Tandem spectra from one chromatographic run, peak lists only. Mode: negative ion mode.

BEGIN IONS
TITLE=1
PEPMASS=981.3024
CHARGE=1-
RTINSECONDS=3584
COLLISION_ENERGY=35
308.888 220
433.984 215
449.311 371
544.861 315
563.122 206
587.145 813
655.004 878
730.699 376
757.181 195
775.641 260
779.183 197
835.474 263
894.491 489
895.130 288
936.964 223
948.304 302
963.096 999
963.804 592
END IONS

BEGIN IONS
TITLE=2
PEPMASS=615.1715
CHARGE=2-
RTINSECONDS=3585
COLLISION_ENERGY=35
291.173 80
307.210 95
325.193 121
349.106 103
427.296 236
451.229 138
469.154 935
471.161 999
513.137 203
542.283 202
543.159 167
553.179 194
564.163 82
571.386 73
584.120 170
597.402 95
717.296 233
761.099 338
END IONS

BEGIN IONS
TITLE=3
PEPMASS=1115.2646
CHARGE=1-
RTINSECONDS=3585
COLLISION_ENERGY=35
1027.087 52
1028.409 355
1029.222 999
1031.189 43
1072.731 304
1099.190 49
END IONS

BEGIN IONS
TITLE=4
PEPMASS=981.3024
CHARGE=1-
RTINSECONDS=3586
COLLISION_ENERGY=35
325.258 441
348.980 268
351.100 268
409.365 196
517.563 165
525.397 216
564.497 360
615.506 184
763.329 301
797.339 999
866.370 343
877.470 803
884.705 204
894.556 858
895.482 186
903.863 285
935.881 152
964.459 306
END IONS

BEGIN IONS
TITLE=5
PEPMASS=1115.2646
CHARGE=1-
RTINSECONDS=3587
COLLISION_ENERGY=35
1027.108 999
1028.943 59
1070.897 186
END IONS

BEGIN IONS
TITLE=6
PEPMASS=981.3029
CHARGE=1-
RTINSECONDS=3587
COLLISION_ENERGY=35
298.936 191
353.165 285
433.333 441
508.985 232
547.918 174
647.384 182
673.382 473
697.665 157
761.109 294
805.417 114
874.166 148
891.618 139
894.469 999
895.080 226
921.377 672
937.046 326
949.273 156
962.416 156
END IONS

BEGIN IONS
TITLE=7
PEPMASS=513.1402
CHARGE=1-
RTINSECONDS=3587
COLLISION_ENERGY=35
163.023 486
164.028 278
349.118 490
350.255 999
367.221 312
368.221 531
469.517 42
470.196 404
491.679 50
END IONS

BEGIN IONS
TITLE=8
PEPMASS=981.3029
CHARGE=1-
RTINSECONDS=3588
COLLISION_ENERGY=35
287.156 503
333.307 999
433.410 411
506.228 310
536.437 447
621.544 470
660.417 496
674.025 187
753.495 371
779.459 362
866.673 240
877.676 134
884.476 983
886.456 186
887.909 661
894.177 672
895.625 907
938.497 728
END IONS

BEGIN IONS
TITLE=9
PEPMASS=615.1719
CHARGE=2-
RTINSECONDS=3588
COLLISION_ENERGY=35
307.211 122
325.235 112
427.273 294
451.163 125
469.281 999
471.112 977
509.257 108
513.232 149
529.062 111
542.083 291
543.102 208
553.214 167
564.308 144
571.222 115
584.163 246
597.378 151
717.226 178
761.093 468
END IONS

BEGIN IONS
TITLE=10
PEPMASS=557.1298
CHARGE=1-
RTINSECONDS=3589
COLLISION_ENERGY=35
513.137 999
END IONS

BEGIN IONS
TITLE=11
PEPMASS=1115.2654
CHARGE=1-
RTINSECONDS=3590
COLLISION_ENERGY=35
1026.589 72
1027.203 999
1028.970 66
1070.945 212
END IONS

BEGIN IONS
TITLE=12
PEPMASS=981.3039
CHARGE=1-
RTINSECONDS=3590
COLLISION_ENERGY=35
434.222 225
509.544 77
539.217 90
545.374 140
587.000 58
655.301 240
673.295 165
681.563 91
745.291 126
779.526 128
796.023 177
843.370 114
861.505 58
867.235 246
894.647 999
901.369 58
937.153 96
963.217 504
END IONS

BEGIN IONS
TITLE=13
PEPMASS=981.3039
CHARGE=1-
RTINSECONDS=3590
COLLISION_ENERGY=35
325.105 258
423.441 119
517.207 140
543.219 151
569.587 342
587.313 397
666.557 149
712.270 226
753.291 201
779.365 399
818.329 431
837.712 131
877.448 552
884.091 306
894.387 226
895.617 674
920.042 372
964.396 999
END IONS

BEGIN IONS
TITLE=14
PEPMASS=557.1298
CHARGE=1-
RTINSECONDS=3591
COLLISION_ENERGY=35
415.327 43
513.263 112
514.246 356
515.222 999
END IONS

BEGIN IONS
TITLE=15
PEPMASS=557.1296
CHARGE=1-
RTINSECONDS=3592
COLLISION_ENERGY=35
513.189 999
END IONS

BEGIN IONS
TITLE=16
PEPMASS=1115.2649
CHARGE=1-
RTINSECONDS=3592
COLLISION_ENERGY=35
1027.156 999
1028.869 41
1070.995 236
END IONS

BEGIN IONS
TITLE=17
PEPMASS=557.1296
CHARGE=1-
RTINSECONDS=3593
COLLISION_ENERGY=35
513.438 180
514.193 308
515.246 999
END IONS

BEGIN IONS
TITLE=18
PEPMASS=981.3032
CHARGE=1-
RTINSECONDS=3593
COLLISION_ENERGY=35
518.492 431
565.712 304
646.303 218
756.657 298
779.569 218
801.307 280
804.318 394
807.462 289
866.249 370
885.553 229
893.282 204
896.297 692
920.899 217
937.404 393
938.983 999
953.293 452
965.446 649
966.549 328
END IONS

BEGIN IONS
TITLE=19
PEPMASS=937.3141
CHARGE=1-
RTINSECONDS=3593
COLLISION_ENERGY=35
545.243 43
587.269 999
605.145 548
895.371 45
END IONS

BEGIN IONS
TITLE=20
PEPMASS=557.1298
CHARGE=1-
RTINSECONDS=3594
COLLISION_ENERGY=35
513.129 999
END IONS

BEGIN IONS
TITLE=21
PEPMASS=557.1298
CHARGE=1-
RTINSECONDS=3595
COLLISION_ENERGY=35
513.267 123
514.225 315
515.244 999
END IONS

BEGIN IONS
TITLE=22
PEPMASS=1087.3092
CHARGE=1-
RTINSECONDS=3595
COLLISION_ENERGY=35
325.190 66
327.195 151
469.104 86
617.016 236
635.264 95
717.288 215
761.021 182
779.160 418
923.247 999
925.230 61
942.600 95
943.305 384
981.148 89
985.181 67
999.391 172
1025.035 67
1068.506 209
1069.323 281
END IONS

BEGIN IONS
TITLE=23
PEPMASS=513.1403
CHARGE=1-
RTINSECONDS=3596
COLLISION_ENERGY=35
162.993 739
164.084 426
165.055 131
349.190 436
350.187 856
351.104 999
367.206 200
368.142 557
369.208 670
470.142 86
471.169 557
492.913 124
495.209 123
497.162 50
END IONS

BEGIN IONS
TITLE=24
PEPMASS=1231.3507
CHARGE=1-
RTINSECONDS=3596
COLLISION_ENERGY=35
469.203 387
553.281 78
617.127 97
717.156 140
761.208 222
779.138 187
821.189 117
904.948 76
923.310 371
965.135 166
1067.149 637
1069.065 219
1087.037 999
1129.210 142
1151.044 86
1168.970 190
1187.296 245
1213.276 433
END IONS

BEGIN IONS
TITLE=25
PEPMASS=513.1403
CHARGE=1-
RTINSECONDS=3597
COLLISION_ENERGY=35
163.094 542
349.125 999
367.161 609
469.182 215
END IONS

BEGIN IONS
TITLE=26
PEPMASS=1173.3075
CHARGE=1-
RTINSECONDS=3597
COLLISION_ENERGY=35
1129.478 88
1130.209 999
END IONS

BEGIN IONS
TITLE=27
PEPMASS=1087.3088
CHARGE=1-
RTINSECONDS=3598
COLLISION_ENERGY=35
327.024 97
469.152 212
617.083 263
635.169 85
717.098 132
761.159 218
779.158 580
923.112 999
924.651 83
943.124 503
981.343 207
985.111 112
999.484 231
1000.552 95
1042.252 95
1043.255 106
1068.425 290
1069.281 497
END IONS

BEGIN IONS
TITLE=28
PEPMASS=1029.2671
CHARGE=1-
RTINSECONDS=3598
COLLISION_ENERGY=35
985.026 45
987.136 999
END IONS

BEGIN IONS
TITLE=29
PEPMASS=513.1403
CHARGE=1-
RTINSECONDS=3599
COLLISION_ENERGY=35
163.016 482
164.048 267
165.073 184
349.170 229
350.093 567
351.143 999
367.016 131
368.140 264
369.218 526
469.311 84
471.210 380
495.096 80
497.301 52
END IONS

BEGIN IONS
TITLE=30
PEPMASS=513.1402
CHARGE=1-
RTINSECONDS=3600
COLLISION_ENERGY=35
162.985 489
349.144 999
367.198 525
469.266 207
END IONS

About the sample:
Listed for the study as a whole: Petroselinum crispum, blank sample
Instrument: LTQ-FT (Thermo Fisher Scientific)
This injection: organism: Petroselinum crispum; cultivar: Paramount; treatment: greenhouse grown, 34S labeled; tissue: shoot
Title: LC-MS analysis of parsley
